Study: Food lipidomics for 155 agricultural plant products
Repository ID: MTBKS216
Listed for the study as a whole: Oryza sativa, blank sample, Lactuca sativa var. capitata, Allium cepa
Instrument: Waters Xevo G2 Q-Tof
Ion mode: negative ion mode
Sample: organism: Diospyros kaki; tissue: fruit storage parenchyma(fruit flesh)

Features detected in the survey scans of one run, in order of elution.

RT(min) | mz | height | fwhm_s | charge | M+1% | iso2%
8.83 | 119.945 | 1.5e2 | 2 | - | - | -
8.83 | 146.970 | 2.3e2 | 1 | - | - | -
8.84 | 219.846 | 4.1e2 | 2 | - | - | -
8.84 | 187.940 | 1.2e2 | 2 | - | - | -
8.84 | 320.719 | 2.9e2 | 1 | - | - | -
8.85 | 144.883 | 3.0e2 | 2 | - | - | -
8.85 | 115.920 | 1.6e2 | 3 | - | - | -
8.86 | 134.897 | 1.0e2 | 2 | - | - | -
8.86 | 109.042 | 4.4e2 | 1 | - | - | -
8.86 | 107.027 | 1.1e2 | 2 | - | - | -
8.87 | 324.710 | 4.3e2 | 1 | - | - | -
8.87 | 159.978 | 1.7e2 | 1 | - | - | -
8.88 | 219.844 | 3.2e2 | 2 | - | - | -
8.88 | 106.041 | 2.1e2 | 2 | - | - | -
8.88 | 142.884 | 2.0e2 | 2 | - | - | -
8.89 | 144.880 | 1.9e2 | 2 | - | - | -
8.89 | 669.448 | 1.6e2 | 4 | - | - | -
8.89 | 263.892 | 1.5e2 | 2 | - | - | -
8.89 | 195.804 | 3.2e2 | 2 | - | - | -
8.89 | 300.205 | 2.3e2 | 5 | - | - | -
8.89 | 158.893 | 9.9e1 | 4 | - | - | -
8.90 | 320.717 | 4.4e2 | 3 | - | - | -
8.90 | 695.458 | 2.0e2 | 2 | - | - | -
8.90 | 121.043 | 1.1e2 | 6 | - | - | -
8.90 | 144.923 | 1.0e2 | 2 | - | - | -
8.92 | 221.843 | 4.5e2 | 3 | - | - | -
8.92 | 101.935 | 1.4e2 | 2 | - | - | -
8.92 | 159.973 | 1.8e2 | 4 | - | - | -
8.92 | 169.875 | 1.0e2 | 3 | - | - | -
8.92 | 199.802 | 1.5e2 | 2 | - | - | -
8.94 | 159.984 | 2.3e2 | 1 | - | - | -
8.94 | 134.038 | 2.0e2 | 4 | - | - | -
8.94 | 137.027 | 1.5e2 | 2 | - | - | -
8.94 | 116.023 | 9.8e1 | 2 | - | - | -
8.94 | 320.719 | 4.2e2 | 6 | - | - | -
8.95 | 142.884 | 3.2e2 | 1 | - | - | -
8.95 | 221.842 | 2.3e2 | 2 | - | - | -
8.96 | 195.811 | 3.6e2 | 1 | - | - | -
8.96 | 101.934 | 1.7e2 | 2 | - | - | -
8.96 | 204.937 | 1.5e2 | 3 | - | - | -
8.96 | 146.967 | 4.7e2 | 2 | - | - | -
8.96 | 219.851 | 3.6e2 | 4 | - | - | -
8.96 | 695.475 | 3.0e2 | 2 | - | - | -
8.97 | 197.806 | 4.0e2 | 2 | - | - | -
8.97 | 136.049 | 2.7e2 | 2 | - | - | -
8.97 | 324.713 | 1.5e2 | 2 | - | - | -
8.97 | 318.717 | 2.1e2 | 6 | - | - | -
8.97 | 300.204 | 1.9e2 | 3 | - | - | -
8.97 | 133.011 | 1.4e2 | 2 | - | - | -
8.98 | 125.035 | 1.4e2 | 2 | - | - | -
8.99 | 204.938 | 1.8e2 | 2 | - | - | -
8.99 | 144.882 | 2.4e2 | 6 | - | - | -
8.99 | 160.050 | 1.4e2 | 1 | - | - | -
8.99 | 322.710 | 4.4e2 | 2 | - | - | -
8.99 | 106.039 | 2.2e2 | 5 | - | - | -
8.99 | 182.836 | 1.3e2 | 3 | - | - | -
9.00 | 322.718 | 2.4e2 | 2 | - | - | -
9.00 | 159.981 | 1.7e2 | 2 | - | - | -
9.00 | 123.057 | 1.6e2 | 5 | - | - | -
9.00 | 696.475 | 1.3e2 | 3 | - | - | -
9.00 | 148.050 | 2.2e2 | 1 | - | - | -
9.00 | 201.960 | 1.3e2 | 2 | - | - | -
9.00 | 134.895 | 1.1e2 | 2 | - | - | -
9.01 | 101.928 | 2.7e2 | 1 | - | - | -
9.01 | 107.025 | 1.6e2 | 4 | - | - | -
9.02 | 130.039 | 2.2e2 | 1 | - | - | -
9.03 | 197.806 | 4.0e2 | 2 | - | - | -
9.03 | 320.713 | 3.2e2 | 2 | - | - | -
9.03 | 137.036 | 1.2e2 | 2 | - | - | -
9.03 | 125.034 | 9.6e1 | 1 | - | - | -
9.03 | 322.712 | 4.5e2 | 1 | - | - | -
9.04 | 133.011 | 1.1e2 | 2 | - | - | -
9.04 | 124.049 | 1.5e2 | 2 | - | - | -
9.04 | 200.858 | 9.8e1 | 1 | - | - | -
9.05 | 159.889 | 1.9e2 | 2 | - | - | -
9.05 | 195.808 | 4.2e2 | 3 | - | - | -
9.05 | 144.885 | 3.8e2 | 2 | - | - | -
9.05 | 695.462 | 2.6e2 | 2 | - | - | -
9.05 | 150.067 | 9.7e1 | 2 | - | - | -
9.06 | 261.897 | 2.1e2 | 2 | - | - | -
9.07 | 669.445 | 3.6e2 | 1 | - | - | -
9.07 | 199.806 | 3.0e2 | 2 | - | - | -
9.07 | 138.016 | 1.2e2 | 5 | - | - | -
9.07 | 344.192 | 2.8e2 | 2 | - | - | -
9.08 | 221.840 | 2.7e2 | 6 | - | - | -
9.08 | 319.230 | 2.4e2 | 2 | - | - | -
9.08 | 320.710 | 2.2e2 | 2 | - | - | -
9.09 | 123.055 | 2.1e2 | 1 | - | - | -
9.09 | 257.816 | 4.6e2 | 2 | - | - | -
9.09 | 322.715 | 4.3e2 | 3 | - | - | -
9.09 | 115.005 | 2.0e2 | 2 | - | - | -
9.09 | 119.946 | 1.6e2 | 2 | - | - | -
9.09 | 134.897 | 1.5e2 | 2 | - | - | -
9.10 | 130.042 | 1.8e2 | 1 | - | - | -
9.10 | 695.448 | 1.8e2 | 2 | - | - | -
9.10 | 243.902 | 3.7e2 | 2 | - | - | -
9.10 | 300.205 | 1.3e2 | 2 | - | - | -
9.11 | 219.846 | 3.4e2 | 8 | - | - | -
9.11 | 123.052 | 2.9e2 | 1 | - | - | -
9.11 | 134.033 | 2.0e2 | 4 | - | - | -
9.11 | 669.458 | 1.6e2 | 2 | - | - | -
9.11 | 182.841 | 1.5e2 | 2 | - | - | -
9.12 | 148.050 | 1.8e2 | 3 | - | - | -
9.13 | 160.052 | 1.2e2 | 3 | - | - | -
9.13 | 286.759 | 1.1e2 | 4 | - | - | -
9.13 | 695.473 | 3.2e2 | 3 | - | - | -
9.13 | 121.041 | 1.5e2 | 3 | - | - | -
9.14 | 199.805 | 2.2e2 | 3 | - | - | -
9.14 | 101.936 | 1.9e2 | 1 | - | - | -
9.15 | 255.819 | 2.6e2 | 3 | - | - | -
9.15 | 142.884 | 2.5e2 | 2 | - | - | -
9.15 | 107.025 | 9.9e1 | 7 | - | - | -
9.15 | 144.923 | 1.6e2 | 1 | - | - | -
9.16 | 195.811 | 3.8e2 | 3 | - | - | -
9.16 | 243.891 | 2.0e2 | 2 | - | - | -
9.16 | 137.035 | 1.2e2 | 2 | - | - | -
9.17 | 160.895 | 1.8e2 | 2 | - | - | -
9.18 | 124.052 | 1.4e2 | 2 | - | - | -
9.18 | 148.053 | 1.4e2 | 4 | - | - | -
9.19 | 324.717 | 1.8e2 | 2 | - | - | -
9.19 | 144.878 | 2.7e2 | 4 | - | - | -
9.20 | 195.807 | 4.7e2 | 3 | - | - | -
9.20 | 119.947 | 1.3e2 | 2 | - | - | -
9.21 | 344.189 | 1.5e2 | 2 | - | - | -
9.21 | 133.012 | 1.6e2 | 3 | - | - | -
9.22 | 144.883 | 2.2e2 | 3 | - | - | -
9.22 | 101.934 | 1.9e2 | 1 | - | - | -
9.22 | 231.936 | 1.6e2 | 2 | - | - | -
9.23 | 197.806 | 2.2e2 | 2 | - | - | -
9.23 | 669.458 | 1.2e2 | 2 | - | - | -
9.23 | 261.886 | 9.8e1 | 2 | - | - | -
9.24 | 159.975 | 2.0e2 | 3 | - | - | -
9.24 | 134.893 | 1.0e2 | 2 | - | - | -
9.24 | 243.898 | 2.2e2 | 5 | - | - | -
9.24 | 146.969 | 3.3e2 | 2 | - | - | -
9.24 | 144.881 | 3.2e2 | 2 | - | - | -
9.25 | 142.882 | 2.8e2 | 6 | - | - | -
9.26 | 320.716 | 4.2e2 | 5 | - | - | -
9.26 | 112.998 | 1.4e2 | 2 | - | - | -
9.27 | 133.012 | 1.6e2 | 2 | - | - | -
9.27 | 695.468 | 2.4e2 | 4 | - | - | -
9.28 | 219.844 | 4.1e2 | 2 | - | - | -
9.28 | 195.813 | 3.1e2 | 4 | - | - | -
9.28 | 671.449 | 9.5e1 | 2 | - | - | -
9.28 | 134.037 | 2.5e2 | 3 | - | - | -
9.28 | 324.719 | 1.9e2 | 3 | - | - | -
9.28 | 261.889 | 1.5e2 | 1 | - | - | -
9.29 | 697.482 | 1.3e2 | 3 | - | - | -
9.29 | 136.051 | 2.0e2 | 5 | - | - | -
9.29 | 122.036 | 1.3e2 | 1 | - | - | -
9.31 | 195.809 | 3.7e2 | 3 | - | - | -
9.31 | 199.800 | 1.5e2 | 1 | - | - | -
9.31 | 106.041 | 1.7e2 | 3 | - | - | -
9.31 | 245.948 | 1.0e2 | 2 | - | - | -
9.31 | 124.052 | 1.9e2 | 2 | - | - | -
9.32 | 322.714 | 2.8e2 | 3 | - | - | -
9.32 | 107.026 | 2.3e2 | 2 | - | - | -
9.32 | 138.020 | 1.6e2 | 2 | - | - | -
9.33 | 221.841 | 3.2e2 | 2 | - | - | -
9.33 | 110.038 | 1.9e2 | 2 | - | - | -
9.33 | 197.805 | 4.2e2 | 1 | - | - | -
9.33 | 146.968 | 2.8e2 | 2 | - | - | -
9.34 | 324.712 | 2.8e2 | 3 | - | - | -
9.34 | 344.186 | 2.1e2 | 2 | - | - | -
9.34 | 101.932 | 1.1e2 | 1 | - | - | -
9.34 | 134.893 | 2.3e2 | 1 | - | - | -
9.34 | 695.455 | 1.6e2 | 1 | - | - | -
9.35 | 144.883 | 3.7e2 | 3 | - | - | -
9.35 | 257.818 | 1.5e2 | 1 | - | - | -
9.35 | 148.050 | 2.5e2 | 3 | - | - | -
9.35 | 133.015 | 2.0e2 | 4 | - | - | -
9.36 | 320.721 | 2.1e2 | 3 | - | - | -
9.36 | 160.844 | 1.4e2 | 2 | - | - | -
9.37 | 134.898 | 1.6e2 | 1 | - | - | -
9.37 | 159.982 | 1.3e2 | 2 | - | - | -
9.37 | 300.202 | 1.2e2 | 2 | - | - | -
9.38 | 671.475 | 4.0e2 | 1 | - | - | -
9.38 | 142.883 | 2.5e2 | 2 | - | - | -
9.38 | 144.926 | 1.2e2 | 2 | - | - | -
9.39 | 195.810 | 2.3e2 | 2 | - | - | -
9.39 | 146.968 | 2.2e2 | 2 | - | - | -
9.39 | 199.807 | 1.9e2 | 2 | - | - | -
9.39 | 201.957 | 1.7e2 | 2 | - | - | -
9.39 | 107.023 | 2.2e2 | 2 | - | - | -
9.39 | 255.826 | 1.3e2 | 3 | - | - | -
9.40 | 187.939 | 3.0e2 | 2 | - | - | -
9.41 | 123.056 | 1.9e2 | 1 | - | - | -
9.41 | 157.053 | 1.1e2 | 2 | - | - | -
9.41 | 121.042 | 2.4e2 | 3 | - | - | -
9.41 | 221.836 | 1.4e2 | 2 | - | - | -
9.42 | 197.805 | 3.5e2 | 2 | - | - | -
9.42 | 133.012 | 1.6e2 | 3 | - | - | -
9.43 | 197.809 | 3.4e2 | 3 | - | - | -
9.43 | 286.754 | 1.0e2 | 1 | - | - | -
9.43 | 300.207 | 2.7e2 | 2 | - | - | -
9.43 | 216.878 | 1.4e2 | 3 | - | - | -
9.44 | 322.714 | 4.0e2 | 4 | - | - | -
9.44 | 111.019 | 1.4e2 | 2 | - | - | -
9.44 | 200.857 | 1.3e2 | 2 | - | - | -
9.45 | 138.018 | 1.3e2 | 3 | - | - | -
